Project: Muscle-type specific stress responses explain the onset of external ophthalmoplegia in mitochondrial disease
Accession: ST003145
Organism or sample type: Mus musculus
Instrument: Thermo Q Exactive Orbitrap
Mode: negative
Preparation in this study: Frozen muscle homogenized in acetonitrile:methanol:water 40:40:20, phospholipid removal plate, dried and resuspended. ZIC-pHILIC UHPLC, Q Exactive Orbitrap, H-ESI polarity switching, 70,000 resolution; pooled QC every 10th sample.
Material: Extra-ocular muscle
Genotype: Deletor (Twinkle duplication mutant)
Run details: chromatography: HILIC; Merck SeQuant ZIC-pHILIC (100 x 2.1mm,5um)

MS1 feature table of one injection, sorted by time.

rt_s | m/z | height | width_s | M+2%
631 | 165.019 | 2.0e6 | 12 | -
631 | 121.030 | 9.2e5 | 26 | -
636 | 61.007 | 9.7e5 | 8 | -
637 | 171.006 | 8.0e5 | 6 | -
637 | 91.649 | 1.6e5 | 15 | -
638 | 596.085 | 1.9e6 | 10 | -
638 | 721.102 | 1.4e6 | 13 | -
638 | 134.047 | 7.0e5 | 10 | -
638 | 115.077 | 3.2e5 | 51 | -
639 | 73.030 | 2.4e5 | 21 | -
642 | 124.003 | 4.5e6 | 6 | -
642 | 123.971 | 2.6e6 | 19 | -
642 | 249.008 | 6.5e5 | 10 | -
642 | 211.001 | 4.3e5 | 8 | -
642 | 197.022 | 4.1e5 | 10 | -
643 | 124.011 | 2.6e6 | 21 | -
643 | 500.054 | 1.9e6 | 14 | -
643 | 506.124 | 1.0e6 | 14 | -
643 | 670.053 | 7.6e5 | 10 | -
643 | 123.999 | 7.6e5 | 19 | -
643 | 544.043 | 6.3e5 | 14 | -
644 | 124.003 | 3.6e6 | 10 | -
644 | 318.096 | 3.2e6 | 13 | -
644 | 171.006 | 2.0e6 | 12 | -
644 | 250.020 | 8.6e5 | 15 | -
644 | 811.590 | 7.1e5 | 10 | -
644 | 123.000 | 6.0e5 | 17 | -
644 | 55.451 | 3.4e5 | 15 | -
645 | 79.957 | 4.2e6 | 14 | -
645 | 83.495 | 3.3e6 | 14 | -
645 | 60.981 | 3.1e6 | 6 | -
645 | 381.110 | 2.8e6 | 12 | -
645 | 125.004 | 2.7e6 | 17 | -
645 | 93.973 | 1.7e6 | 16 | -
645 | 293.012 | 1.7e6 | 14 | -
645 | 793.074 | 1.5e6 | 9 | 31
645 | 631.141 | 4.9e5 | 14 | -
645 | 256.095 | 3.4e5 | 16 | -
646 | 543.041 | 4.7e6 | 15 | -
646 | 501.046 | 2.8e6 | 15 | -
646 | 418.027 | 2.4e6 | 15 | -
646 | 125.963 | 2.0e6 | 16 | -
646 | 662.104 | 1.0e6 | 10 | -
646 | 545.036 | 7.9e5 | 13 | -
646 | 787.120 | 4.7e5 | 6 | -
646 | 756.159 | 3.5e5 | 8 | -
647 | 374.037 | 3.7e6 | 16 | 12
647 | 749.085 | 3.1e6 | 15 | 27
647 | 668.057 | 2.5e6 | 13 | -
647 | 91.040 | 7.8e5 | 94 | -
647 | 55.452 | 6.4e5 | 15 | -
647 | 420.022 | 4.2e5 | 10 | -
647 | 128.007 | 3.6e5 | 9 | -
647 | 683.666 | 3.3e5 | 26 | -
649 | 130.062 | 2.3e6 | 3 | -
649 | 123.969 | 1.8e6 | 10 | -
649 | 127.007 | 7.4e5 | 17 | -
649 | 540.052 | 3.1e5 | 6 | -
650 | 124.016 | 6.1e5 | 12 | -
650 | 81.953 | 3.2e5 | 8 | -
650 | 123.991 | 2.9e5 | 22 | -
651 | 304.071 | 2.2e6 | 17 | -
651 | 300.040 | 1.3e6 | 12 | -
651 | 125.014 | 5.5e5 | 23 | -
651 | 130.051 | 4.4e5 | 10 | -
652 | 630.123 | 2.8e6 | 7 | 20
652 | 131.001 | 1.7e6 | 6 | -
652 | 174.017 | 9.6e5 | 17 | -
652 | 755.140 | 9.6e5 | 6 | -
652 | 681.124 | 3.3e5 | 6 | -
653 | 505.106 | 5.2e6 | 8 | 13
653 | 60.996 | 1.8e6 | 10 | -
653 | 556.106 | 8.4e5 | 7 | -
654 | 152.535 | 2.3e6 | 12 | -
654 | 636.178 | 2.3e6 | 8 | -
654 | 263.009 | 1.2e6 | 9 | -
654 | 143.108 | 7.1e5 | 60 | -
654 | 173.046 | 5.5e5 | 7 | -
654 | 213.078 | 2.6e5 | 35 | -
655 | 60.980 | 5.3e6 | 5 | -
655 | 380.092 | 1.4e6 | 9 | -
655 | 119.035 | 8.5e5 | 21 | -
657 | 511.161 | 4.9e6 | 9 | 11
657 | 145.051 | 1.3e6 | 13 | -
657 | 101.025 | 7.3e5 | 23 | -
657 | 272.088 | 2.7e5 | 10 | -
658 | 188.056 | 1.6e6 | 10 | -
658 | 642.232 | 6.8e5 | 9 | -
658 | 773.303 | 6.0e5 | 9 | -
658 | 124.045 | 4.4e5 | 16 | -
658 | 143.035 | 2.8e5 | 26 | -
659 | 161.046 | 4.0e6 | 10 | -
659 | 517.216 | 1.8e6 | 12 | -
659 | 113.025 | 5.8e5 | 14 | -
659 | 74.025 | 2.6e5 | 16 | -
660 | 310.126 | 5.1e6 | 13 | -
660 | 255.077 | 4.3e6 | 13 | -
660 | 195.051 | 1.8e6 | 14 | -
660 | 648.287 | 1.6e6 | 9 | -
660 | 779.359 | 1.4e6 | 8 | -
